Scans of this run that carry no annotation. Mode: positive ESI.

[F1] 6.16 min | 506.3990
mz = { 104.105, 105.108, 132.100, 184.072, 506.406 };
intensity = { 723, 43, 189, 76, 1000 };

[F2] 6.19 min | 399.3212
mz = { 115.957, 117.960, 133.969, 137.058, 151.076, 159.080, 163.074, 177.091, 191.105, 331.956 };
intensity = { 193, 134, 122, 1000, 133, 125, 269, 765, 199, 157 };

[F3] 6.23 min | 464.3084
mz = { 121.097, 136.077, 149.095, 189.130, 191.107, 292.300, 293.301, 310.319, 337.202, 464.313 };
intensity = { 101, 95, 132, 152, 133, 1000, 140, 139, 82, 74 };

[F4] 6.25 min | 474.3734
mz = { 104.105, 121.100, 132.100, 149.092, 149.130, 187.144, 189.162, 203.179, 205.158, 474.378 };
intensity = { 1000, 129, 195, 164, 107, 120, 176, 111, 225, 802 };

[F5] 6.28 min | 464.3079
mz = { 155.010, 292.299, 293.300, 310.310, 311.309, 390.272, 446.304, 464.303 };
intensity = { 65, 1000, 163, 175, 41, 60, 43, 41 };

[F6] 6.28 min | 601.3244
mz = { 98.983, 109.028, 155.008, 173.024, 341.304, 342.306 };
intensity = { 57, 43, 145, 55, 1000, 195 };

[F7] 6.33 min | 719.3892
mz = { 259.201, 323.276, 441.172, 442.180, 491.258, 519.293, 520.287, 557.344, 717.375, 719.396 };
intensity = { 26, 30, 166, 43, 29, 127, 32, 27, 104, 1000 };

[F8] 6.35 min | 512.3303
mz = { 104.106, 135.114, 136.039, 154.048, 177.125, 184.073, 236.092, 323.272, 494.327, 512.332 };
intensity = { 283, 370, 321, 303, 457, 1000, 462, 374, 386, 388 };

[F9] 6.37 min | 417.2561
mz = { 105.068, 137.057, 177.091, 191.107, 315.228, 323.270, 357.237, 370.309, 371.312, 417.261 };
intensity = { 97, 264, 192, 137, 238, 104, 150, 163, 88, 1000 };

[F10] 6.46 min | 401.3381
mz = { 93.067, 107.083, 123.043, 137.060, 149.132, 151.076, 161.134, 163.074, 177.090, 191.106 };
intensity = { 257, 271, 828, 735, 270, 521, 271, 324, 1000, 729 };

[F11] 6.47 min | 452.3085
mz = { 137.057, 146.114, 174.111, 177.090, 191.107, 211.146, 280.300, 281.312, 298.315, 434.301 };
intensity = { 115, 87, 184, 109, 133, 90, 1000, 116, 160, 76 };

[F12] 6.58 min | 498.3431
mz = { 98.983, 155.009, 184.071, 187.147, 218.994, 227.108, 275.149, 291.124, 317.178, 498.341 };
intensity = { 755, 1000, 771, 308, 306, 334, 709, 597, 389, 373 };

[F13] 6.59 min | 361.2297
mz = { 121.102, 136.120, 163.146, 217.200, 257.140, 275.152, 276.154, 287.154, 293.158, 345.213 };
intensity = { 80, 124, 85, 85, 165, 1000, 127, 77, 190, 218 };

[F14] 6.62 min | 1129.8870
mz = { 323.272, 341.283, 359.294, 360.298 };
intensity = { 41, 132, 1000, 252 };

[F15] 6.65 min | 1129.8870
mz = { 323.272, 341.283, 359.294, 360.297 };
intensity = { 48, 143, 1000, 239 };

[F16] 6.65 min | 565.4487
mz = { 135.115, 149.132, 163.147, 195.137, 249.185, 263.199, 323.272, 341.284, 359.294, 360.297 };
intensity = { 243, 339, 246, 253, 175, 159, 237, 171, 1000, 247 };

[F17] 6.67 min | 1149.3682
mz = { 341.285, 357.281, 359.294, 360.296, 399.286, 400.291, 755.525, 756.534, 773.541, 774.544 };
intensity = { 116, 104, 918, 204, 1000, 165, 251, 138, 166, 102 };

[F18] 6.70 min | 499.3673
mz = { 184.069, 219.136, 227.100, 397.250, 415.255, 433.259, 451.272, 469.364, 470.372, 499.373 };
intensity = { 53, 40, 79, 74, 162, 213, 426, 302, 120, 1000 };

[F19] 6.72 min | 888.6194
mz = { 236.092, 323.270, 341.282, 342.285, 429.319, 455.313, 494.325, 495.329, 512.338, 513.340 };
intensity = { 57, 84, 174, 60, 110, 59, 1000, 245, 159, 69 };

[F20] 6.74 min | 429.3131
mz = { 107.085, 115.035, 147.115, 149.097, 151.075, 161.134, 187.149, 269.189, 299.234, 429.319 };
intensity = { 277, 251, 230, 235, 386, 245, 219, 249, 235, 1000 };

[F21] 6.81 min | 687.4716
mz = { 319.223, 320.223, 331.227, 353.155, 391.245, 392.250 };
intensity = { 662, 102, 89, 55, 1000, 238 };

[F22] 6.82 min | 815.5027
mz = { 237.114, 335.197, 353.193, 369.148, 399.322, 447.244, 470.344, 552.527, 553.536, 815.512 };
intensity = { 21, 19, 19, 17, 18, 20, 16, 31, 39, 1000 };

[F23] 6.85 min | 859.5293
mz = { 97.065, 155.077, 184.073, 283.142, 313.253, 341.309, 375.293, 391.247, 401.197, 859.539 };
intensity = { 6, 6, 7, 6, 7, 6, 7, 9, 6, 1000 };

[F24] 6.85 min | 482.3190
mz = { 121.102, 155.007, 173.132, 187.147, 191.175, 233.155, 247.169, 310.311, 341.304, 342.308 };
intensity = { 78, 145, 306, 300, 107, 118, 117, 171, 1000, 221 };

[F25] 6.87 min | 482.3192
mz = { 95.084, 155.009, 310.309, 311.310, 341.304, 342.309 };
intensity = { 48, 77, 185, 42, 1000, 206 };

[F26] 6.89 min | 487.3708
mz = { 164.031, 232.059, 233.066, 250.069, 251.070, 343.313, 370.241, 431.242, 485.365, 487.376 };
intensity = { 59, 140, 51, 448, 77, 37, 30, 28, 32, 1000 };

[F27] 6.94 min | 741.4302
mz = { 149.133, 211.095, 357.281, 683.422, 684.446, 741.438 };
intensity = { 6, 5, 5, 17, 7, 1000 };

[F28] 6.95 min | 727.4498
mz = { 335.258, 337.164, 351.251, 353.168, 357.281, 371.166, 373.220, 449.261, 467.374, 727.457 };
intensity = { 35, 19, 20, 21, 20, 22, 21, 50, 27, 1000 };

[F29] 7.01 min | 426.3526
mz = { 85.027, 113.000, 144.099, 149.094, 177.160, 324.325, 325.327, 335.192, 367.280, 426.358 };
intensity = { 512, 130, 245, 214, 152, 698, 138, 195, 113, 1000 };

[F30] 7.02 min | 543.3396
mz = { 104.105, 146.979, 184.071, 193.118, 211.130, 247.205, 341.306, 487.277, 488.284, 506.357 };
intensity = { 403, 154, 82, 61, 66, 58, 288, 1000, 74, 158 };

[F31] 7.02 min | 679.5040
mz = { 104.110, 351.187, 351.250, 352.252, 353.257, 367.175, 375.257, 488.469, 622.044, 676.378 };
intensity = { 66, 65, 1000, 292, 53, 45, 47, 57, 43, 58 };

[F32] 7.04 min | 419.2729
mz = { 108.043, 136.038, 152.030, 154.050, 175.146, 293.136, 339.224, 357.226, 359.252, 419.275 };
intensity = { 52, 190, 105, 38, 40, 36, 74, 32, 30, 1000 };

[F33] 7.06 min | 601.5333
mz = { 135.116, 149.132, 153.127, 163.147, 177.163, 181.158, 247.241, 265.252, 266.255, 283.263 };
intensity = { 163, 200, 175, 187, 173, 161, 776, 1000, 196, 660 };

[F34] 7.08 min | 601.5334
mz = { 135.116, 149.131, 153.127, 163.147, 177.163, 181.158, 247.241, 265.252, 266.256, 283.263 };
intensity = { 175, 204, 168, 177, 163, 162, 738, 1000, 197, 642 };

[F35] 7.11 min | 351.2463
mz = { 119.081, 121.057, 149.132, 151.076, 179.142, 180.141, 237.106, 248.203, 339.215, 351.250 };
intensity = { 62, 42, 56, 54, 279, 54, 60, 55, 55, 1000 };

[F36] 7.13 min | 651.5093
mz = { 323.253, 351.250, 352.254 };
intensity = { 104, 1000, 205 };

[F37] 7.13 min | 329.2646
mz = { 79.046, 81.067, 93.065, 95.083, 107.086, 109.100, 121.100, 123.115, 135.113, 240.268 };
intensity = { 139, 195, 141, 1000, 277, 795, 465, 172, 252, 390 };

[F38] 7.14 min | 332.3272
mz = { 91.052, 95.083, 116.985, 119.085, 240.267, 241.270, 332.331 };
intensity = { 446, 63, 46, 55, 1000, 124, 414 };

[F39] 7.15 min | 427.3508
mz = { 151.074, 165.090, 166.092, 191.105, 205.121, 321.208, 339.220, 340.221, 357.229, 375.242 };
intensity = { 97, 1000, 100, 56, 143, 74, 241, 55, 114, 72 };

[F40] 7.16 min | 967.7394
mz = { 339.219, 357.231, 358.231, 375.242, 639.483, 640.487, 667.482, 668.489, 669.484, 671.482 };
intensity = { 103, 583, 90, 252, 321, 105, 1000, 361, 109, 96 };

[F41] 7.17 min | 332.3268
mz = { 91.053, 119.083, 240.267, 241.272, 332.328 };
intensity = { 522, 144, 1000, 178, 616 };

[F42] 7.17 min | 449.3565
mz = { 112.998, 149.100, 151.074, 152.078, 169.022, 177.093, 191.106, 192.112, 196.059, 205.124 };
intensity = { 55, 58, 1000, 67, 53, 100, 365, 57, 45, 76 };

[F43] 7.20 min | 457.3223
mz = { 105.069, 133.101, 137.059, 137.098, 165.090, 189.161, 321.283, 339.220, 455.324, 457.328 };
intensity = { 29, 23, 26, 22, 235, 36, 57, 26, 25, 1000 };

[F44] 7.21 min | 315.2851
mz = { 81.068, 91.052, 93.067, 94.072, 95.084, 107.084, 109.098, 121.098, 123.114, 135.115 };
intensity = { 291, 88, 393, 103, 1000, 272, 400, 470, 92, 344 };

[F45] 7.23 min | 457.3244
mz = { 115.037, 149.095, 159.117, 165.090, 166.095, 185.134, 271.205, 295.199, 455.329, 457.326 };
intensity = { 205, 92, 83, 730, 86, 110, 185, 114, 560, 1000 };

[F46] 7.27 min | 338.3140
mz = { 254.281, 268.299, 269.305, 338.316 };
intensity = { 43, 1000, 163, 330 };

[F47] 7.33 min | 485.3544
mz = { 125.093, 165.087, 321.275, 322.281, 333.215, 445.278, 482.330, 482.364, 483.343, 485.359 };
intensity = { 18, 27, 309, 58, 19, 22, 20, 24, 24, 1000 };

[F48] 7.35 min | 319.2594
mz = { 91.054, 95.048, 105.068, 107.084, 113.059, 114.061, 117.068, 119.084, 131.084, 165.091 };
intensity = { 113, 336, 160, 94, 1000, 80, 75, 76, 91, 374 };

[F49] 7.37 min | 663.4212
mz = { 98.976, 197.084, 197.116, 329.159, 333.202, 495.269, 605.420, 606.425, 622.026, 663.429 };
intensity = { 8, 10, 11, 10, 12, 10, 50, 18, 21, 1000 };

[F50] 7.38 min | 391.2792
mz = { 109.064, 121.064, 137.059, 138.061, 149.098, 163.075, 165.090, 177.090, 178.094, 191.106 };
intensity = { 58, 40, 1000, 120, 41, 162, 369, 750, 90, 323 };

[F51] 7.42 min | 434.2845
mz = { 107.085, 108.041, 123.118, 136.037, 137.043, 141.124, 147.116, 151.076, 154.048, 416.283 };
intensity = { 205, 195, 181, 1000, 203, 215, 198, 150, 567, 177 };

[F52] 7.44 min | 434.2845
mz = { 108.044, 109.100, 123.115, 136.038, 141.126, 147.116, 154.049, 253.253, 276.157, 416.279 };
intensity = { 102, 94, 66, 1000, 165, 81, 365, 66, 85, 90 };

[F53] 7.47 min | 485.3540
mz = { 321.276, 322.279, 355.214, 485.359 };
intensity = { 446, 86, 29, 1000 };

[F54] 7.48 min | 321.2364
mz = { 91.051, 95.047, 95.083, 105.068, 113.057, 133.101, 145.099, 147.115, 159.117, 321.239 };
intensity = { 333, 258, 228, 366, 671, 262, 571, 251, 417, 1000 };

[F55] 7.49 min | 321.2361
mz = { 91.054, 95.047, 105.068, 113.059, 119.084, 121.100, 133.099, 145.099, 157.099, 321.239 };
intensity = { 231, 113, 130, 339, 135, 216, 115, 314, 112, 1000 };

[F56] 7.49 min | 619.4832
mz = { 321.239, 322.243 };
intensity = { 1000, 203 };

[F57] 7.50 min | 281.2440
mz = { 81.068, 91.052, 95.084, 105.068, 107.083, 109.099, 119.084, 121.100, 123.115, 133.098 };
intensity = { 417, 449, 1000, 637, 563, 689, 409, 343, 483, 345 };

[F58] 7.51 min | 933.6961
mz = { 337.205, 355.215, 373.226, 635.454, 636.458, 637.460 };
intensity = { 44, 248, 130, 1000, 360, 79 };

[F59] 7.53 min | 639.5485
mz = { 123.115, 141.126, 245.225, 253.252, 263.236, 281.247, 299.258, 300.261, 323.293, 343.222 };
intensity = { 129, 380, 248, 324, 260, 270, 1000, 198, 176, 212 };

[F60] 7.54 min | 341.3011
mz = { 91.054, 93.068, 95.084, 107.083, 109.100, 121.100, 133.100, 135.115, 147.116, 337.206 };
intensity = { 309, 673, 754, 530, 781, 1000, 437, 629, 374, 650 };

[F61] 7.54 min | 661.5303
mz = { 321.239, 322.243, 363.286 };
intensity = { 1000, 197, 142 };

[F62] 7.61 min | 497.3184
mz = { 98.982, 155.010, 184.071, 229.050, 355.215 };
intensity = { 395, 1000, 72, 87, 42 };

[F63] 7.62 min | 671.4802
mz = { 321.239, 373.233, 374.238 };
intensity = { 156, 1000, 208 };

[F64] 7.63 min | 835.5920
mz = { 184.077, 321.274, 373.236, 374.239, 484.352, 485.358, 486.365, 487.358, 491.204, 537.293 };
intensity = { 46, 70, 403, 100, 424, 1000, 240, 65, 52, 42 };

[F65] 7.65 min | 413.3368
mz = { 151.074, 161.092, 163.112, 177.091, 178.092, 189.091, 191.107, 203.104, 355.213, 413.336 };
intensity = { 307, 62, 65, 1000, 136, 82, 321, 172, 151, 52 };

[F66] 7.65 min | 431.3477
mz = { 151.074, 152.078, 165.094, 177.090, 189.092, 191.107, 203.106, 204.109, 217.121, 231.141 };
intensity = { 1000, 88, 95, 318, 98, 91, 227, 67, 87, 61 };

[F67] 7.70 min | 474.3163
mz = { 134.058, 153.041, 160.038, 178.049, 179.052, 196.060, 197.063 };
intensity = { 83, 61, 128, 557, 60, 1000, 83 };

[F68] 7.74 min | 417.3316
mz = { 105.069, 137.060, 138.063, 151.075, 163.082, 165.089, 177.093, 191.107 };
intensity = { 45, 1000, 68, 64, 55, 262, 161, 97 };

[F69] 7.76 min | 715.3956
mz = { 184.071, 241.079, 247.127, 335.222, 465.204, 466.201, 491.263, 492.222, 492.262, 715.403 };
intensity = { 26, 21, 91, 25, 114, 21, 293, 21, 62, 1000 };

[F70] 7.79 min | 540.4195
mz = { 123.114, 184.074, 283.263, 284.273, 340.321, 341.325, 366.335, 540.425 };
intensity = { 104, 71, 412, 55, 1000, 186, 84, 126 };

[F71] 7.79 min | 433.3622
mz = { 137.057, 151.074, 152.076, 177.090, 191.105, 205.121 };
intensity = { 111, 1000, 143, 131, 154, 131 };

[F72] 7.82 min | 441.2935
mz = { 109.099, 119.069, 123.115, 149.095, 165.061, 165.091, 177.162, 185.133, 201.168, 441.297 };
intensity = { 77, 48, 50, 68, 55, 157, 49, 63, 74, 1000 };

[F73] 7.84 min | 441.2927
mz = { 98.972, 109.100, 119.081, 147.112, 165.089, 189.129, 203.177, 335.196, 351.219, 441.297 };
intensity = { 60, 105, 52, 51, 161, 53, 68, 49, 62, 1000 };

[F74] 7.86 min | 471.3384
mz = { 151.075, 152.075, 196.062, 213.088, 225.041, 321.275, 322.277, 469.301, 469.336, 471.344 };
intensity = { 26, 14, 31, 14, 14, 139, 27, 19, 15, 1000 };

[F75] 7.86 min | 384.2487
mz = { 131.048, 135.043, 136.046, 157.063, 161.059, 187.073, 384.251 };
intensity = { 161, 1000, 80, 47, 105, 62, 73 };

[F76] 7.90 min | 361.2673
mz = { 98.974, 107.084, 109.101, 116.988, 123.115, 134.995, 184.050, 189.124, 290.097, 361.271 };
intensity = { 212, 47, 104, 98, 46, 99, 38, 45, 37, 1000 };

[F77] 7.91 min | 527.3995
mz = { 98.973, 116.984, 189.122, 198.127, 321.279, 335.224, 358.265, 358.770, 359.264, 377.235 };
intensity = { 196, 114, 1000, 893, 101, 166, 359, 183, 93, 507 };

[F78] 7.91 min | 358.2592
mz = { 95.083, 98.974, 109.099, 116.985, 134.994, 168.116, 177.121, 189.123, 198.128, 335.227 };
intensity = { 342, 1000, 244, 432, 402, 185, 177, 385, 410, 186 };

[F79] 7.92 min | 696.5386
mz = { 189.121, 198.127, 358.263, 358.764, 359.267, 361.271, 362.275, 377.236 };
intensity = { 129, 221, 535, 251, 67, 1000, 90, 81 };

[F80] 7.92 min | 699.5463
mz = { 189.121, 198.127, 358.263, 358.764, 361.271, 362.275 };
intensity = { 52, 77, 134, 87, 1000, 224 };

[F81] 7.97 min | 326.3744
mz = { 95.085, 107.087, 110.107, 168.097, 186.220, 187.226, 326.377 };
intensity = { 22, 28, 26, 24, 309, 63, 1000 };

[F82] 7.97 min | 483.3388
mz = { 109.097, 173.129, 209.082, 317.243, 319.260, 320.265, 321.276, 481.314, 481.373, 483.342 };
intensity = { 73, 62, 63, 65, 569, 224, 88, 136, 95, 1000 };

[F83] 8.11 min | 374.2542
mz = { 109.099, 123.116, 149.011, 167.024, 223.049, 263.232, 319.197, 337.203, 338.205, 355.215 };
intensity = { 73, 112, 388, 149, 88, 89, 238, 1000, 224, 88 };

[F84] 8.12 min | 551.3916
mz = { 131.000, 149.011, 167.025, 197.118, 263.236, 319.195, 337.205, 337.274, 338.209, 374.258 };
intensity = { 160, 321, 208, 123, 303, 341, 1000, 116, 218, 126 };

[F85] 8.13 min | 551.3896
mz = { 131.001, 149.012, 167.022, 197.115, 263.235, 319.195, 337.205, 337.275, 338.208, 374.258 };
intensity = { 192, 221, 348, 243, 164, 277, 1000, 213, 208, 182 };

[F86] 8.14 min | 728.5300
mz = { 197.121, 263.237, 337.202, 374.259, 374.762, 375.250, 377.265, 378.271 };
intensity = { 71, 42, 154, 146, 90, 66, 1000, 97 };

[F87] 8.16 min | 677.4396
mz = { 184.073, 185.075, 217.121, 221.116, 321.240, 337.206, 347.142, 508.508, 622.028, 677.446 };
intensity = { 160, 40, 44, 40, 61, 112, 56, 65, 60, 1000 };

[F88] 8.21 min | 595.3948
mz = { 317.179, 318.184, 335.140, 335.189, 336.192, 337.191 };
intensity = { 1000, 187, 56, 975, 223, 61 };

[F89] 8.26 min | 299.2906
mz = { 79.052, 81.065, 91.049, 93.067, 95.084, 96.084, 105.070, 109.100, 123.115, 137.130 };
intensity = { 106, 109, 61, 129, 1000, 142, 64, 444, 164, 92 };

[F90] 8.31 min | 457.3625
mz = { 109.099, 119.086, 163.149, 189.164, 191.179, 192.181, 203.178, 204.182, 231.210, 249.185 };
intensity = { 91, 106, 156, 318, 520, 129, 1000, 156, 93, 90 };

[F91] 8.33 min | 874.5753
mz = { 126.022, 215.174, 328.156, 339.268, 340.275, 357.280, 358.289, 464.284, 465.286, 466.288 };
intensity = { 59, 52, 54, 136, 53, 100, 50, 1000, 292, 99 };

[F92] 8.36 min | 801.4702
mz = { 197.070, 293.218, 333.204, 372.992, 491.261, 492.264, 519.287, 523.251, 551.278, 801.476 };
intensity = { 47, 45, 87, 49, 191, 52, 57, 88, 64, 1000 };

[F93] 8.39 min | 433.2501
mz = { 105.068, 121.098, 135.118, 151.076, 152.081, 165.090, 177.090, 191.104, 373.238, 387.339 };
intensity = { 77, 116, 95, 1000, 79, 110, 140, 224, 176, 57 };

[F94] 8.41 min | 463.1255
mz = { 165.089, 203.106, 223.064, 225.043, 226.044, 281.053, 283.031, 299.061, 300.061, 301.059 };
intensity = { 377, 285, 365, 997, 233, 128, 121, 1000, 284, 131 };

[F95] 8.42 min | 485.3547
mz = { 165.090, 191.109, 224.063, 225.061, 227.046, 301.059, 321.275, 482.365, 483.309, 485.361 };
intensity = { 27, 22, 17, 20, 19, 18, 51, 22, 20, 1000 };

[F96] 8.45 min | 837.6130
mz = { 375.250, 484.351, 485.360, 486.364, 487.366 };
intensity = { 181, 218, 1000, 307, 41 };

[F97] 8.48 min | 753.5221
mz = { 125.020, 375.250, 376.252, 401.267, 402.271, 403.275 };
intensity = { 57, 924, 279, 1000, 262, 85 };

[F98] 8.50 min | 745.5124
mz = { 125.019, 375.249, 376.254, 393.260, 394.264 };
intensity = { 47, 943, 228, 1000, 226 };

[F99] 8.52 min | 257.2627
mz = { 88.078, 102.090, 117.963, 118.978, 144.136, 160.026, 186.186, 200.206, 217.044, 230.890 };
intensity = { 339, 1000, 201, 197, 314, 251, 184, 229, 222, 184 };

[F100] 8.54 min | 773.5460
mz = { 307.231, 393.262, 394.263, 395.271, 403.282, 404.289 };
intensity = { 50, 1000, 202, 47, 822, 203 };

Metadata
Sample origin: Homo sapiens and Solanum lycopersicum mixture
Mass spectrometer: maXis
Study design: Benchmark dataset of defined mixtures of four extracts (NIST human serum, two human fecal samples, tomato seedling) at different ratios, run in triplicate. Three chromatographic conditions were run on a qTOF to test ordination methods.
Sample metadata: material: mixture of human serum (NIST SRM 1950), human fecal extracts and tomato seedling extract; serum percent: 20; extract: 70/30 methanol/water, SPE Oasis HLB
Title: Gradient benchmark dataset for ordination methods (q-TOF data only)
